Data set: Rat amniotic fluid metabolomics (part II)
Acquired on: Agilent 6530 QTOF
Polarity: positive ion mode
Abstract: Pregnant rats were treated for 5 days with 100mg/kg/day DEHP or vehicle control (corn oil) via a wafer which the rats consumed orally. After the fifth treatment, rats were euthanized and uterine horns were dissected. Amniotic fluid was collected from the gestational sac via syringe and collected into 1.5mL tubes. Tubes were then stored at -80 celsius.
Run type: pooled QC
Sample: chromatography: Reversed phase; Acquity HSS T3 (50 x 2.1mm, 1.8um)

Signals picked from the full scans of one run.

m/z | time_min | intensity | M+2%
775.533 | 24.09 | 1.3e4 | -
800.533 | 24.09 | 1.2e4 | -
825.542 | 24.09 | 8.4e3 | -
809.557 | 24.09 | 6.9e3 | -
826.550 | 24.09 | 6.2e3 | -
890.523 | 24.09 | 5.1e3 | -
751.025 | 24.09 | 4.1e3 | -
728.523 | 24.10 | 2.7e4 | -
372.749 | 24.10 | 2.4e4 | -
431.749 | 24.10 | 4.5e3 | -
804.037 | 24.10 | 4.0e3 | -
361.168 | 24.10 | 3.9e3 | -
766.537 | 24.11 | 2.4e4 | -
391.755 | 24.11 | 1.7e4 | -
794.536 | 24.11 | 5.7e3 | -
814.041 | 24.12 | 1.4e4 | -
789.034 | 24.12 | 1.1e4 | -
762.540 | 24.12 | 1.1e4 | -
763.529 | 24.12 | 7.4e3 | -
816.545 | 24.12 | 4.0e3 | -
337.168 | 24.12 | 7.8e3 | 38
502.331 | 24.13 | 1.3e4 | -
419.748 | 24.13 | 8.7e3 | -
810.533 | 24.13 | 6.0e3 | -
420.752 | 24.13 | 4.5e3 | -
814.540 | 24.14 | 9.5e3 | -
866.522 | 24.14 | 8.3e3 | 21
803.044 | 24.14 | 7.6e3 | -
416.366 | 24.16 | 1.4e4 | -
787.045 | 24.16 | 5.1e3 | -
785.037 | 24.16 | 4.2e3 | -
748.560 | 24.17 | 1.8e4 | -
394.258 | 24.17 | 6.8e3 | -
393.258 | 24.17 | 1.3e4 | -
167.013 | 24.18 | 1.3e4 | -
116.986 | 24.18 | 6.8e3 | -
101.965 | 24.18 | 5.8e3 | -
129.979 | 24.18 | 4.4e3 | -
168.983 | 24.19 | 1.6e4 | -
145.955 | 24.19 | 1.6e4 | 15
99.970 | 24.19 | 1.5e4 | -
750.045 | 24.19 | 1.4e4 | -
140.995 | 24.19 | 1.2e4 | -
794.565 | 24.19 | 8.0e3 | -
378.272 | 24.19 | 7.5e3 | -
141.961 | 24.19 | 5.4e3 | -
413.263 | 24.19 | 4.4e3 | -
856.564 | 24.19 | 4.2e3 | 36
776.540 | 24.20 | 1.9e4 | -
739.568 | 24.20 | 6.5e3 | -
780.043 | 24.20 | 5.1e3 | -
142.991 | 24.20 | 4.9e3 | -
450.300 | 24.20 | 4.4e3 | -
740.561 | 24.20 | 4.2e3 | 56
752.029 | 24.21 | 2.6e4 | 9
816.524 | 24.21 | 1.3e4 | 23
311.153 | 24.21 | 7.0e3 | -
786.026 | 24.21 | 5.6e3 | -
737.044 | 24.21 | 3.9e3 | -
372.273 | 24.22 | 2.2e4 | -
738.044 | 24.22 | 1.1e4 | -
792.547 | 24.22 | 7.6e3 | -
788.534 | 24.22 | 2.7e4 | -
727.573 | 24.22 | 2.0e4 | -
478.331 | 24.22 | 2.0e4 | 6
770.567 | 24.22 | 1.2e4 | -
787.535 | 24.22 | 5.1e3 | -
792.044 | 24.22 | 4.1e3 | -
764.532 | 24.25 | 1.9e4 | -
766.550 | 24.25 | 4.1e3 | -
834.542 | 24.26 | 9.1e3 | 38
835.031 | 24.26 | 7.0e3 | -
385.168 | 24.26 | 5.2e3 | -
832.582 | 24.27 | 8.4e3 | -
890.524 | 24.27 | 7.2e3 | 22
431.749 | 24.27 | 6.9e3 | -
836.028 | 24.27 | 5.2e3 | -
756.580 | 24.27 | 3.9e3 | -
717.592 | 24.27 | 2.8e4 | 12
378.272 | 24.27 | 5.6e3 | -
781.048 | 24.27 | 4.7e3 | -
816.545 | 24.28 | 5.3e3 | -
822.528 | 24.28 | 5.0e3 | -
866.520 | 24.29 | 4.8e3 | -
361.168 | 24.29 | 4.4e3 | 42
419.748 | 24.29 | 3.9e3 | -
812.024 | 24.30 | 4.1e3 | -
786.530 | 24.42 | 7.3e3 | -
789.539 | 24.42 | 7.8e3 | -
407.747 | 24.42 | 5.0e3 | -
478.330 | 24.44 | 1.3e4 | 6
812.034 | 24.44 | 6.0e3 | -
815.048 | 24.44 | 4.3e3 | -
811.582 | 24.45 | 1.5e4 | -
410.763 | 24.45 | 5.7e3 | -
814.557 | 24.45 | 5.6e3 | -
827.557 | 24.46 | 1.7e4 | -
805.556 | 24.46 | 9.0e3 | -
766.545 | 24.46 | 8.6e3 | -
836.547 | 24.46 | 4.3e3 | -
892.538 | 24.46 | 4.1e3 | 18
84.960 | 24.47 | 2.2e4 | -
184.985 | 24.47 | 1.1e4 | -
145.955 | 24.47 | 4.7e3 | -
186.981 | 24.47 | 4.3e3 | -
99.970 | 24.47 | 4.1e3 | -
143.959 | 24.48 | 1.1e4 | -
824.547 | 24.48 | 5.0e3 | -
167.013 | 24.48 | 4.7e3 | -
392.762 | 24.48 | 4.3e3 | -
815.557 | 24.48 | 2.2e4 | -
791.050 | 24.48 | 1.5e4 | 12
768.560 | 24.48 | 8.3e3 | 28
168.983 | 24.48 | 4.8e3 | -
746.572 | 24.49 | 2.7e4 | -
792.585 | 24.49 | 9.5e3 | -
742.543 | 24.49 | 8.1e3 | -
791.570 | 24.50 | 1.3e4 | -
430.382 | 24.51 | 2.0e4 | -
431.388 | 24.51 | 1.5e4 | 6
504.347 | 24.51 | 1.1e4 | 8
429.375 | 24.51 | 8.7e3 | -
337.169 | 24.51 | 6.2e3 | -
868.539 | 24.51 | 6.0e3 | 22
812.553 | 24.52 | 1.1e4 | -
420.757 | 24.52 | 4.4e3 | -
790.569 | 24.53 | 2.6e4 | -
748.534 | 24.53 | 2.0e4 | 15
781.564 | 24.53 | 8.1e3 | -
818.568 | 24.53 | 6.8e3 | -
820.586 | 24.54 | 1.1e4 | -
753.590 | 24.55 | 1.8e4 | 15
777.066 | 24.56 | 9.2e3 | -
385.282 | 24.56 | 8.3e3 | -
718.575 | 24.62 | 6.2e3 | 15
807.054 | 24.62 | 6.2e3 | -
834.598 | 24.63 | 1.8e4 | 21
423.771 | 24.63 | 1.5e4 | -
402.765 | 24.63 | 1.3e4 | -
795.052 | 24.63 | 8.6e3 | -
381.741 | 24.63 | 6.4e3 | -
746.522 | 24.63 | 6.8e3 | -
774.034 | 24.63 | 5.2e3 | -
417.770 | 24.64 | 8.7e3 | -
818.567 | 24.65 | 1.7e4 | -
778.548 | 24.65 | 1.0e4 | -
775.550 | 24.65 | 6.0e3 | -
783.051 | 24.66 | 9.6e3 | -
817.579 | 24.66 | 4.8e3 | -
386.762 | 24.67 | 3.0e4 | -
700.527 | 24.67 | 1.4e4 | 14
758.041 | 24.67 | 7.9e3 | -
762.040 | 24.67 | 5.3e3 | -
754.043 | 24.67 | 4.4e3 | -
722.512 | 24.67 | 4.2e3 | -
436.775 | 24.67 | 3.9e3 | -
399.754 | 24.68 | 7.0e3 | -
798.054 | 24.68 | 5.9e3 | -
826.531 | 24.68 | 4.5e3 | -
369.740 | 24.68 | 4.4e3 | -
390.764 | 24.68 | 3.1e4 | -
774.569 | 24.68 | 1.9e4 | -
780.555 | 24.68 | 9.5e3 | -
776.551 | 24.68 | 8.3e3 | -
792.052 | 24.68 | 7.8e3 | 39
405.770 | 24.69 | 2.9e4 | -
143.959 | 24.69 | 2.5e4 | -
184.986 | 24.69 | 2.4e4 | 42
145.955 | 24.69 | 1.0e4 | -
773.045 | 24.69 | 7.2e3 | -
856.568 | 24.69 | 7.0e3 | -
761.557 | 24.69 | 5.6e3 | -
406.767 | 24.69 | 5.5e3 | -
168.983 | 24.70 | 1.1e4 | -
99.970 | 24.70 | 9.7e3 | -
811.059 | 24.70 | 9.2e3 | 33
140.995 | 24.70 | 8.7e3 | -
116.986 | 24.70 | 6.7e3 | -
141.961 | 24.70 | 4.6e3 | -
808.057 | 24.70 | 4.4e3 | -
101.965 | 24.70 | 4.0e3 | -
492.346 | 24.70 | 3.9e3 | -
167.013 | 24.71 | 1.1e4 | -
817.059 | 24.71 | 6.9e3 | -
829.569 | 24.71 | 5.5e3 | -
820.565 | 24.71 | 5.5e3 | -
813.592 | 24.71 | 5.5e3 | -
504.343 | 24.71 | 4.1e3 | -
814.571 | 24.72 | 2.0e4 | 56
415.772 | 24.72 | 1.3e4 | -
796.057 | 24.72 | 8.1e3 | -
790.061 | 24.72 | 5.7e3 | -
412.761 | 24.73 | 1.3e4 | -
809.064 | 24.73 | 9.8e3 | -
394.749 | 24.73 | 9.4e3 | -
799.555 | 24.73 | 7.6e3 | -
791.051 | 24.73 | 4.4e3 | -
787.564 | 24.73 | 1.2e4 | -
398.288 | 24.73 | 1.2e4 | -
726.544 | 24.73 | 6.7e3 | 17
